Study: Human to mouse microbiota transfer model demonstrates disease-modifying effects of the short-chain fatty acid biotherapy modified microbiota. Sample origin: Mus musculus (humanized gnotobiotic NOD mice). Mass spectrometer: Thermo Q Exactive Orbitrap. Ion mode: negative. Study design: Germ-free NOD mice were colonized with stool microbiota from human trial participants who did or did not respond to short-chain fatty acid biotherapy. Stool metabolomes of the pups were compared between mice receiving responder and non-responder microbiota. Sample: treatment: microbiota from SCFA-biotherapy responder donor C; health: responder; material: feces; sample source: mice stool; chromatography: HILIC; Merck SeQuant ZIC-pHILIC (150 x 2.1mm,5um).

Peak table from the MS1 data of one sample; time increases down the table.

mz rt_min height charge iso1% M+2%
318.0823 15.31 3.0e5 - - -
212.0044 15.31 2.7e5 - - -
217.0826 15.32 1.0e6 - - -
142.0508 15.32 1.0e6 - - -
198.0406 15.32 7.7e5 - - -
174.0229 15.32 3.7e5 - - -
178.0719 15.32 2.8e5 - - -
444.1353 15.32 2.7e5 - - -
398.0757 15.32 2.6e5 - - -
329.1107 15.34 6.5e5 - - -
189.0403 15.34 5.4e5 - - -
486.1833 15.34 3.3e5 - - -
336.0388 15.34 3.2e5 - - -
474.1464 15.34 3.1e5 - - -
274.1400 15.34 2.7e5 - - -
220.0082 15.34 2.4e5 - - -
336.0933 15.35 1.8e6 - - -
200.0675 15.35 4.4e5 - - -
268.0485 15.35 3.0e5 - - -
230.0303 15.37 2.0e6 - - -
424.1503 15.37 5.6e5 - - -
243.0982 15.37 2.9e5 - - -
232.0824 15.37 2.7e5 - - -
281.0331 15.37 2.6e5 - - -
384.1883 15.37 2.4e5 - - -
323.7246 15.39 5.4e5 - - -
401.1195 15.39 5.0e5 - - -
974.1903 15.39 3.7e5 - - -
111.5080 15.39 2.9e5 - - -
123.9969 15.39 2.4e5 - - -
90.9712 15.40 1.2e6 - - -
243.0621 15.40 5.0e5 - - -
123.9921 15.40 3.7e5 - - -
358.1260 15.40 2.7e5 - - -
140.0352 15.40 2.3e5 - - -
224.0232 15.42 2.3e6 1 7 5
486.0904 15.42 1.2e6 2 53 -
202.0353 15.42 8.8e5 - - -
137.0535 15.42 6.6e5 - - -
242.1143 15.42 2.8e5 - - -
264.1089 15.42 2.7e5 - - -
279.0163 15.42 2.7e5 - - -
139.9844 15.42 2.3e5 - - -
243.0506 15.43 1.9e6 - - -
405.0705 15.43 1.6e6 1 23 -
217.0288 15.43 9.6e5 - - -
126.0194 15.43 2.7e5 - - -
151.5481 15.43 2.4e5 - - -
304.0703 15.45 1.6e6 1 10 -
182.0457 15.45 1.3e6 1 10 -
274.1044 15.45 1.3e6 - - -
259.0456 15.45 8.8e5 - - -
973.1882 15.45 7.2e5 - - -
413.1306 15.45 5.0e5 - - -
347.0026 15.45 4.5e5 - - -
249.0217 15.45 3.6e5 - - -
408.0958 15.45 3.0e5 - - -
493.2813 15.46 7.7e5 1 38 -
356.0983 15.46 7.6e5 - - -
205.0352 15.46 3.4e5 - - -
319.0965 15.46 3.3e5 - - -
225.0990 15.46 2.9e5 - - -
324.0586 15.46 2.8e5 - - -
340.1253 15.46 2.3e5 - - -
146.0821 15.48 7.5e5 - - -
394.1118 15.48 6.5e5 - - -
337.0947 15.48 5.5e5 - - -
163.9997 15.48 4.4e5 - - -
339.0631 15.48 3.5e5 - - -
125.0064 15.48 2.8e5 - - -
369.1295 15.48 2.4e5 - - -
244.0458 15.49 1.9e6 1 10 -
258.0382 15.49 1.8e6 - - -
166.0143 15.49 1.0e6 - - -
466.1228 15.49 9.9e5 1 19 -
343.9943 15.49 9.6e5 - - -
301.0791 15.49 4.9e5 - - -
335.1034 15.49 2.7e5 - - -
351.0383 15.49 2.6e5 - - -
576.3422 15.49 2.6e5 - - -
236.0307 15.51 5.1e5 - - -
122.0246 15.51 3.6e5 - - -
259.0820 15.52 1.1e6 - - -
206.9966 15.52 8.2e5 - - -
260.0884 15.52 6.2e5 - - -
253.0565 15.52 5.8e5 - - -
274.0554 15.52 4.8e5 - - -
293.0453 15.52 2.6e5 - - -
399.0455 15.54 7.8e5 - - -
330.1433 15.54 3.5e5 - - -
124.0166 15.54 2.7e5 - - -
225.0404 15.54 2.6e5 - - -
402.1031 15.55 1.6e6 1 17 -
272.0771 15.55 9.5e5 - - -
275.1246 15.55 5.4e5 - - -
556.1630 15.55 4.1e5 - - -
302.0547 15.55 2.4e5 - - -
419.1303 15.57 2.6e6 1 18 6
281.1253 15.57 7.6e5 - - -
366.0495 15.57 5.7e5 - - -
182.0127 15.58 2.3e6 - - -
270.0614 15.58 6.3e5 - - -
382.1388 15.58 4.8e5 - - -
336.1488 15.58 2.6e5 - - -
90.9712 15.60 1.4e6 - - -
273.1453 15.60 7.6e5 1 13 -
212.0561 15.60 5.2e5 - - -
244.0577 15.60 2.7e5 - - -
270.1206 15.60 2.5e5 - - -
449.1191 15.60 2.5e5 - - -
189.0514 15.61 3.4e5 - - -
314.0554 15.61 2.5e5 - - -
335.1457 15.63 1.9e6 - - -
308.0985 15.63 9.2e5 - - -
171.0411 15.63 4.9e5 - - -
99.0086 15.63 4.2e5 - - -
334.1253 15.64 2.4e6 1 12 -
432.1738 15.64 7.5e5 - - -
389.0720 15.64 3.4e5 - - -
450.1991 15.64 3.0e5 - - -
295.0824 15.64 2.7e5 - - -
434.2137 15.64 2.6e5 - - -
210.0076 15.64 2.3e5 - - -
279.1072 15.66 5.5e5 - - -
264.0512 15.66 3.3e5 - - -
303.1196 15.66 2.4e5 - - -
195.0410 15.67 1.6e6 1 8 -
313.7213 15.67 4.4e5 - - -
148.0613 15.67 3.6e5 - - -
229.0826 15.67 3.2e5 - - -
139.0012 15.67 2.8e5 - - -
167.0348 15.69 1.6e6 - - -
471.0851 15.69 8.8e5 2 55 -
203.0672 15.69 6.8e5 - - -
117.0342 15.69 4.1e5 - - -
117.0277 15.69 3.4e5 - - -
300.0858 15.69 3.0e5 - - -
129.0192 15.71 1.7e6 - - -
343.0823 15.71 6.1e5 - - -
943.1772 15.71 4.3e5 - - -
284.0892 15.71 3.8e5 - - -
295.0668 15.71 3.5e5 - - -
329.1467 15.71 3.3e5 - - -
346.0554 15.72 2.3e6 1 13 -
443.1777 15.72 9.1e5 1 26 -
301.1036 15.72 5.6e5 - - -
260.0404 15.72 4.2e5 - - -
260.0236 15.72 3.0e5 - - -
168.9905 15.72 2.5e5 - - -
358.1615 15.74 1.1e6 - - -
210.0518 15.74 8.4e5 - - -
408.1992 15.74 2.3e5 - - -
405.1145 15.75 1.4e6 - - -
294.0829 15.75 1.0e6 - - -
251.0555 15.75 6.6e5 - - -
322.1142 15.75 5.0e5 - - -
222.0772 15.75 3.6e5 - - -
132.0665 15.77 1.8e6 1 6 -
280.0686 15.77 3.6e5 - - -
266.0884 15.78 2.4e5 - - -
181.0506 15.80 3.3e5 - - -
369.1658 15.80 2.8e5 1 30 -
233.0776 15.81 6.9e5 - - -
154.0509 15.81 6.5e5 - - -
210.9919 15.81 4.0e5 - - -
406.1179 15.81 2.6e5 - - -
168.0299 15.83 3.8e5 - - -
163.0399 15.83 3.8e5 - - -
232.0459 15.84 7.9e5 - - -
321.1305 15.84 3.9e5 - - -
365.0985 15.84 3.8e5 - - -
468.1500 15.84 3.4e5 - - -
134.0471 15.84 2.4e5 - - -
131.0825 15.86 2.5e6 - - -
305.0876 15.86 1.2e6 1 10 -
204.9810 15.86 5.5e5 - - -
286.0669 15.86 5.3e5 - - -
230.0668 15.86 5.0e5 - - -
337.0772 15.87 5.5e5 - - -
196.0704 15.87 3.8e5 - - -
639.1087 15.87 2.7e5 1 31 -
315.1310 15.89 2.2e6 1 16 -
357.1039 15.89 1.0e6 - - -
516.2041 15.89 2.6e5 - - -
367.0872 15.90 5.5e5 - - -
337.1260 15.90 4.9e5 1 18 -
212.0443 15.90 2.7e5 - - -
322.0773 15.92 3.8e5 - - -
241.0023 15.93 3.0e5 - - -
446.1527 15.93 2.5e5 - - -
296.0884 15.95 9.5e5 1 14 -
300.0710 15.95 2.8e5 - - -
108.0423 15.95 2.3e5 - - -
218.0126 15.97 1.6e6 1 9 -
446.1877 15.97 3.0e5 - - -
300.1396 15.97 2.3e5 - - -
259.1410 15.98 2.6e5 - - -
229.0115 16.00 2.9e5 - - -
288.0717 16.00 2.5e5 - - -
229.0465 16.00 2.4e5 - - -
363.0911 16.01 8.3e5 - - -
313.1401 16.01 7.4e5 1 19 -
263.0771 16.01 3.0e5 - - -
299.1359 16.03 1.7e6 - - -
181.0140 16.03 6.0e5 - - -
377.0851 16.03 4.5e5 - - -
349.1612 16.03 4.1e5 - - -
339.1091 16.03 3.3e5 - - -
404.1033 16.03 3.1e5 - - -
341.1087 16.04 2.1e6 - - -
322.0441 16.04 9.3e5 - - -
323.1340 16.04 3.2e5 - - -
160.0250 16.06 3.0e5 - - -
311.0986 16.06 2.9e5 - - -
195.0298 16.06 2.7e5 - - -
182.0094 16.06 2.3e5 - - -
473.1503 16.07 8.4e5 - - -
237.0073 16.07 4.4e5 - - -
442.6504 16.07 3.9e5 - - -
305.0809 16.09 1.2e6 - - -
217.0354 16.09 3.7e5 - - -
233.0315 16.09 2.6e5 - - -
246.0731 16.09 2.3e5 - - -
172.0250 16.09 2.3e5 - - -
305.1352 16.10 2.6e5 - - -
258.0615 16.12 9.0e5 1 11 -
268.0857 16.12 7.1e5 1 19 -
317.1469 16.12 4.6e5 - - -
886.3074 16.12 2.8e5 1 43 -
359.0616 16.13 2.7e6 - - -
232.0283 16.13 2.2e6 - - -
289.1402 16.13 5.2e5 - - -
116.0174 16.13 5.0e5 - - -
128.0174 16.13 3.8e5 - - -
255.0507 16.13 3.7e5 - - -
291.0723 16.13 3.7e5 - - -
267.0507 16.13 3.3e5 - - -
236.0232 16.13 2.9e5 - - -
240.0511 16.15 1.6e6 1 14 -
293.0454 16.15 4.9e5 - - -
281.1255 16.15 4.3e5 - - -
226.0467 16.15 3.0e5 - - -
179.0273 16.17 6.0e5 2 24 -
286.0600 16.17 5.8e5 - - -
240.0182 16.18 9.7e5 - - -
360.0650 16.18 4.2e5 1 22 -
90.9712 16.20 1.6e6 - - -
259.0231 16.20 5.9e5 - - -
162.0487 16.20 4.9e5 - - -
221.0124 16.20 3.2e5 - - -
207.0508 16.20 3.0e5 - - -
219.0619 16.20 2.7e5 - - -
327.1558 16.20 2.4e5 - - -
259.1295 16.21 2.3e5 - - -
321.0872 16.23 5.2e5 - - -
212.0229 16.23 5.1e5 - - -
286.0787 16.23 3.6e5 - - -
272.0899 16.23 2.6e5 - - -
380.0670 16.23 2.3e5 - - -
301.1163 16.24 3.4e5 - - -
142.4976 16.24 2.5e5 - - -
167.9970 16.26 1.0e6 - - -
218.0667 16.26 8.8e5 - - -
333.0590 16.26 7.4e5 - - -
173.0089 16.26 6.6e5 - - -
488.3083 16.26 4.2e5 - - -
322.0601 16.26 2.8e5 - - -
359.1567 16.26 2.3e5 - - -
286.0025 16.27 1.4e6 1 11 -
379.0640 16.27 1.3e6 - - -
332.1460 16.27 5.3e5 - - -
333.0821 16.27 3.4e5 - - -
182.9699 16.27 3.3e5 - - -
421.1395 16.29 4.3e5 - - -
323.0617 16.30 3.8e5 - - -
456.1330 16.30 2.8e5 - - -
260.0232 16.32 7.8e5 1 11 -
371.0821 16.32 4.8e5 1 16 -
307.1147 16.35 2.3e5 - - -
247.0305 16.37 3.7e5 - - -
433.1811 16.38 3.5e5 1 27 -
168.0301 16.40 9.0e5 - - -
352.0881 16.40 6.4e5 1 17 -
325.0927 16.40 4.1e5 - - -
291.1195 16.40 3.5e5 - - -
300.0126 16.40 3.4e5 1 17 -
230.0303 16.41 2.4e6 1 10 -
381.2138 16.41 7.7e5 1 22 -
130.5247 16.41 4.5e5 - - -
293.0994 16.41 2.6e5 - - -
114.5116 16.41 2.5e5 - - -
122.0246 16.41 2.4e5 - - -
309.1181 16.41 2.3e5 - - -
315.1308 16.43 1.6e6 1 16 -
322.0775 16.43 6.4e5 - - -
437.1408 16.44 2.7e5 - - -
260.1249 16.46 1.5e6 - - -
189.0038 16.46 5.5e5 - - -
178.0719 16.47 5.1e5 - - -
276.0722 16.49 2.1e6 1 12 -
156.9390 16.49 3.3e5 - - -
323.0802 16.49 2.5e5 - - -
327.0830 16.50 1.7e6 1 15 -
260.0343 16.50 9.4e5 1 11 8
289.0327 16.50 4.0e5 - - -
261.1454 16.52 6.9e5 1 17 -
323.1456 16.54 7.4e5 1 14 -
203.0672 16.54 3.5e5 - - -
204.9131 16.54 3.2e5 - - -
175.0246 16.55 2.1e6 1 8 -
295.1296 16.57 5.2e5 1 16 -
290.0879 16.58 2.1e6 1 14 -
367.1981 16.58 8.3e5 - - -
161.0089 16.58 2.8e5 - - -
274.1405 16.60 4.7e5 - - -
274.1046 16.61 5.8e5 1 16 -
187.0246 16.61 4.8e5 - - -
89.0241 16.61 3.6e5 - - -
303.1312 16.61 2.8e5 - - -
243.0507 16.63 4.9e5 - - -
133.0298 16.63 3.4e5 - - -
163.0247 16.63 3.3e5 - - -
133.0037 16.63 3.2e5 - - -
375.1166 16.63 2.4e5 - - -
133.0241 16.64 2.4e5 - - -
172.9168 16.66 1.1e6 - - -
220.8870 16.66 9.8e5 - - -
236.8609 16.66 8.5e5 - - -
154.9153 16.66 6.2e5 - - -
254.8620 16.66 2.4e5 - - -
138.9413 16.67 7.7e5 - - -
505.1665 16.67 3.2e5 - - -
182.9311 16.69 8.4e5 - - -
260.0414 16.69 6.6e5 1 10 -
280.0129 16.70 2.3e6 1 9 -
118.9575 16.72 9.9e5 - - -
139.5028 16.72 9.1e5 - - -
217.0048 16.72 5.3e5 - - -
260.9054 16.72 4.5e5 - - -
133.0059 16.72 3.7e5 - - -
319.1143 16.72 2.6e5 - - -
139.9754 16.73 2.7e6 - - -
95.9856 16.73 1.7e6 - - -
198.9050 16.73 1.1e6 - - -
331.1258 16.73 6.6e5 1 17 -
542.1197 16.73 3.0e5 1 57 -
219.9919 16.73 2.6e5 - - -
134.9254 16.75 3.0e5 - - -
579.0718 16.75 2.7e5 - - -
116.0069 16.75 2.3e5 - - -
216.9156 16.77 3.8e5 - - -
247.1297 16.78 8.1e5 1 13 -
200.9417 16.78 5.2e5 - - -
196.9254 16.78 2.7e5 - - -
273.0614 16.80 5.9e5 1 17 -
425.1294 16.80 5.1e5 - - -
229.0464 16.80 3.2e5 - - -
217.1191 16.81 1.2e6 - - -
541.1163 16.81 1.2e6 - - -
504.1646 16.81 1.1e6 - - -
193.0351 16.83 1.8e6 1 7 -
443.1401 16.83 5.9e5 - - -
713.4730 16.83 5.6e5 - - -
677.4956 16.83 2.4e5 1 41 -
525.1430 16.86 5.2e5 - - -
194.9967 16.86 3.8e5 - - -
394.1837 16.87 3.5e5 - - -
283.0814 16.87 3.1e5 - - -
245.1253 16.89 2.4e6 1 11 -
487.3051 16.89 1.3e6 - - -
287.0521 16.90 7.4e5 - - -
279.0171 16.90 6.4e5 - - -
446.1887 16.90 2.9e5 - - -
703.1687 16.92 4.4e5 - - -
189.0514 16.96 5.9e5 - - -
241.0022 16.96 4.5e5 - - -
89.0242 16.96 2.3e5 - - -
253.0385 16.98 1.5e6 - - -
451.3283 16.98 6.9e5 - - -
544.1877 16.98 4.5e5 - - -
95.9802 16.98 2.5e5 - - -
307.0716 16.99 2.3e6 1 10 6
289.1516 16.99 2.0e6 - - -
345.0274 16.99 2.7e5 - - -
275.0883 17.01 4.9e5 - - -
513.3284 17.01 4.6e5 - - -
317.0962 17.03 6.2e5 - - -
397.2088 17.03 4.2e5 - - -
360.1341 17.03 4.0e5 - - -
362.0508 17.03 3.3e5 - - -
90.9711 17.04 1.6e6 - - -
290.1551 17.04 2.7e5 - - -
415.1238 17.06 9.8e5 - - -
377.0861 17.06 8.4e5 - - -
821.3146 17.06 6.2e5 - - -
301.0562 17.06 6.2e5 - - -
636.2075 17.06 6.0e5 - - -
101.0242 17.06 4.8e5 - - -
455.1892 17.06 3.6e5 - - -
351.0386 17.06 3.0e5 - - -
